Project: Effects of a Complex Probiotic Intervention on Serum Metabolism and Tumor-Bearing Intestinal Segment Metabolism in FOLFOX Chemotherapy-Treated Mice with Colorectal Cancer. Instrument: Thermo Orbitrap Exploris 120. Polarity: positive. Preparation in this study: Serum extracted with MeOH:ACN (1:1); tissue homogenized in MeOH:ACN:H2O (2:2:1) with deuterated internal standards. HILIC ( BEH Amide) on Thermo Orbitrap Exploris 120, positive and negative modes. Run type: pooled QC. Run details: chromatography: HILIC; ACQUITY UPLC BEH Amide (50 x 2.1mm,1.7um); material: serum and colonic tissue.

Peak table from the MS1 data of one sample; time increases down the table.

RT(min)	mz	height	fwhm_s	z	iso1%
3.43	462.903	2.5e5	4	-	-
3.43	625.800	2.4e5	2	-	-
3.43	771.783	2.3e5	3	-	-
3.43	247.004	2.2e5	6	-	-
3.43	791.793	1.8e5	4	-	-
3.43	603.820	1.7e5	3	-	-
3.43	519.838	1.5e5	3	-	-
3.44	552.810	1.3e6	5	-	-
3.44	318.900	9.1e5	4	-	-
3.44	614.811	8.1e5	5	1	12
3.44	568.842	6.4e5	5	-	-
3.44	120.102	5.8e5	13	-	-
3.44	636.793	5.6e5	5	-	-
3.44	126.103	4.6e5	11	-	-
3.44	144.927	4.6e5	10	-	-
3.44	163.109	4.4e5	2	-	-
3.44	804.758	3.9e5	4	-	-
3.44	720.775	3.8e5	5	-	-
3.44	590.849	3.7e5	4	-	-
3.44	484.885	3.3e5	4	-	-
3.44	718.799	3.3e5	3	-	-
3.44	696.816	3.2e5	4	-	-
3.44	826.738	3.1e5	4	-	-
3.44	208.938	2.8e5	4	-	-
3.44	802.780	2.5e5	4	-	-
3.44	758.814	2.3e5	4	-	-
3.44	674.836	2.2e5	4	-	-
3.44	749.802	2.1e5	3	-	-
3.44	568.868	2.1e5	4	-	-
3.44	707.810	2.0e5	3	-	-
3.44	764.739	2.0e5	4	-	-
3.44	950.741	1.9e5	4	-	-
3.44	866.760	1.5e5	3	-	-
3.44	253.924	1.5e5	8	-	-
3.45	424.864	1.5e6	5	-	-
3.45	486.839	1.1e6	5	-	-
3.45	654.829	1.0e6	4	1	11
3.45	176.128	1.0e6	3	-	-
3.45	676.810	9.6e5	5	1	10
3.45	508.847	9.6e5	5	-	-
3.45	570.847	9.5e5	5	1	10
3.45	530.829	9.4e5	5	-	-
3.45	592.829	9.1e5	5	1	16
3.45	402.882	9.0e5	5	-	-
3.45	698.795	8.0e5	5	1	13
3.45	486.864	7.4e5	4	-	-
3.45	782.775	6.1e5	4	-	-
3.45	632.847	4.5e5	4	-	-
3.45	760.793	4.4e5	4	1	20
3.45	658.775	4.3e5	5	-	-
3.45	884.789	4.2e5	5	1	29
3.45	125.021	4.0e5	3	-	-
3.45	928.755	3.9e5	5	-	-
3.45	464.882	3.7e5	4	-	-
3.45	844.776	3.7e5	3	-	-
3.45	359.888	3.0e5	7	-	-
3.45	266.097	3.0e5	2	-	-
3.45	252.928	2.8e5	4	-	-
3.45	780.800	2.6e5	4	-	-
3.45	853.794	2.6e5	3	-	-
3.45	548.865	2.6e5	4	-	-
3.45	1096.722	2.3e5	3	-	-
3.45	833.784	2.3e5	4	-	-
3.45	864.785	2.2e5	4	-	-
3.45	875.775	2.2e5	3	-	-
3.45	1034.722	2.1e5	3	-	-
3.45	1012.741	2.1e5	4	-	-
3.45	180.978	1.8e5	14	-	-
3.45	296.918	1.8e5	4	-	-
3.45	1001.750	1.7e5	3	-	-
3.45	1032.748	1.7e5	3	-	-
3.45	630.868	1.5e5	4	-	-
3.45	904.795	1.5e5	3	-	-
3.45	302.974	1.4e5	6	-	-
3.45	1043.741	1.4e5	3	-	-
3.45	926.782	1.3e5	3	-	-
3.45	727.821	1.2e5	3	-	-
3.45	531.824	1.2e5	4	-	-
3.45	1050.779	1.1e5	3	-	-
3.45	966.798	1.1e5	4	-	-
3.45	685.830	1.0e5	3	-	-
3.45	717.828	8.7e4	3	-	-
3.45	876.275	8.6e4	3	-	-
3.46	103.039	7.7e5	3	-	-
3.46	906.775	5.6e5	5	1	24
3.46	822.791	5.5e5	6	-	-
3.46	102.091	5.0e5	5	-	-
3.46	118.061	5.0e5	6	-	-
3.46	738.812	4.8e5	4	-	-
3.46	990.758	4.3e5	4	1	33
3.46	800.810	3.7e5	4	1	23
3.46	968.777	3.4e5	3	-	-
3.46	1052.760	3.3e5	3	-	-
3.46	425.859	3.1e5	5	-	-
3.46	592.803	2.9e5	4	-	-
3.46	1074.741	2.8e5	4	1	38
3.46	358.893	2.8e5	5	-	-
3.46	1136.743	2.5e5	3	-	-
3.46	886.765	2.0e5	4	-	-
3.46	1158.724	2.0e5	3	-	-
3.46	742.757	1.7e5	3	-	-
3.46	917.766	1.7e5	3	-	-
3.46	948.766	1.7e5	4	-	-
3.46	959.758	1.6e5	4	-	-
3.46	465.852	1.6e5	5	-	-
3.46	895.785	1.5e5	3	-	-
3.46	85.028	1.4e5	3	-	-
3.46	979.767	1.4e5	3	-	-
3.46	356.856	1.3e5	11	-	-
3.46	441.891	1.3e5	6	-	-
3.46	261.131	1.1e5	6	-	-
3.46	160.133	1.0e5	6	-	-
3.46	1180.705	9.7e4	3	-	-
3.46	509.844	9.3e4	4	-	-
3.46	971.250	7.0e4	3	-	-
3.47	319.895	4.6e5	8	-	-
3.47	290.884	1.7e5	10	-	-
3.47	305.157	8.7e4	6	-	-
3.47	338.342	7.9e4	17	-	-
3.48	203.139	3.8e5	3	-	-
3.48	342.191	1.8e5	6	-	-
3.48	250.892	1.3e5	13	-	-
3.48	462.821	7.5e4	4	-	-
3.49	125.082	2.2e5	16	-	-
3.51	116.082	3.2e6	7	-	-
3.51	99.055	1.2e6	8	1	4
3.51	76.076	6.2e5	15	-	-
3.51	204.123	2.8e5	17	-	-
3.51	198.124	1.4e5	15	-	-
3.51	388.233	1.1e5	2	-	-
3.51	170.033	9.0e4	5	-	-
3.51	204.134	8.5e4	14	-	-
3.51	128.949	6.7e4	4	-	-
3.52	330.191	1.5e6	3	1	18
3.52	288.075	1.1e6	3	-	-
3.52	130.098	8.7e5	14	1	6
3.52	310.057	7.2e5	3	-	-
3.52	255.098	4.7e5	8	-	-
3.52	332.039	4.4e5	2	-	-
3.52	344.207	4.0e5	4	-	-
3.52	270.064	3.3e5	2	-	-
3.52	123.055	2.7e5	9	-	-
3.52	203.053	1.4e5	6	-	-
3.52	75.055	1.4e5	8	-	-
3.52	173.071	1.1e5	17	-	-
3.52	197.140	1.1e5	15	-	-
3.52	126.022	1.0e5	2	-	-
3.52	188.128	9.7e4	9	-	-
3.52	153.063	9.3e4	10	-	-
3.52	190.097	8.7e4	15	-	-
3.52	273.181	8.0e4	3	-	-
3.52	173.128	7.9e4	3	-	-
3.52	186.149	7.0e4	9	-	-
3.53	129.066	3.1e6	5	1	5
3.53	175.108	6.5e5	7	-	-
3.53	70.065	3.4e5	17	-	-
3.53	111.055	3.1e5	17	-	-
3.53	197.090	2.7e5	5	-	-
3.53	261.144	1.6e5	6	-	-
3.53	127.098	1.5e5	14	-	-
3.53	71.060	1.2e5	8	-	-
3.53	199.119	1.2e5	5	-	-
3.53	259.092	1.1e5	6	-	-
3.53	168.077	6.4e4	13	-	-
3.53	184.920	6.3e4	11	-	-
3.54	365.105	4.5e5	3	-	-
3.54	143.082	1.5e5	10	-	-
3.54	134.081	9.1e4	15	-	-
3.54	340.175	9.0e4	4	-	-
3.56	367.143	6.8e5	3	1	16
3.56	156.102	3.5e5	4	-	-
3.56	362.217	2.3e5	2	-	-
3.56	143.093	2.1e5	13	-	-
3.56	173.103	1.5e5	14	-	-
3.56	246.080	1.4e5	3	-	-
3.56	160.097	1.3e5	14	-	-
3.56	266.173	1.0e5	15	-	-
3.56	131.082	7.9e4	13	-	-
3.56	124.087	7.9e4	7	-	-
3.56	89.071	6.8e4	15	-	-
3.57	256.094	8.7e5	8	1	10
3.57	190.144	4.7e5	4	1	8
3.57	143.118	2.8e5	7	-	-
3.57	132.066	2.8e5	15	-	-
3.57	181.029	1.8e5	84	-	-
3.57	176.103	1.4e5	11	-	-
3.57	85.076	1.3e5	15	-	-
3.57	199.001	1.1e5	41	-	-
3.57	146.082	1.0e5	14	-	-
3.57	180.102	8.3e4	5	-	-
3.57	108.056	7.0e4	15	-	-
3.57	158.165	6.9e4	15	-	-
3.57	153.088	6.4e4	14	-	-
3.57	142.086	6.3e4	13	-	-
3.58	83.060	9.4e5	15	1	4
3.58	281.150	6.7e5	3	-	-
3.58	165.051	2.2e5	102	-	-
3.58	121.079	2.1e5	6	-	-
3.58	250.178	1.8e5	15	-	-
3.58	197.103	1.6e5	5	-	-
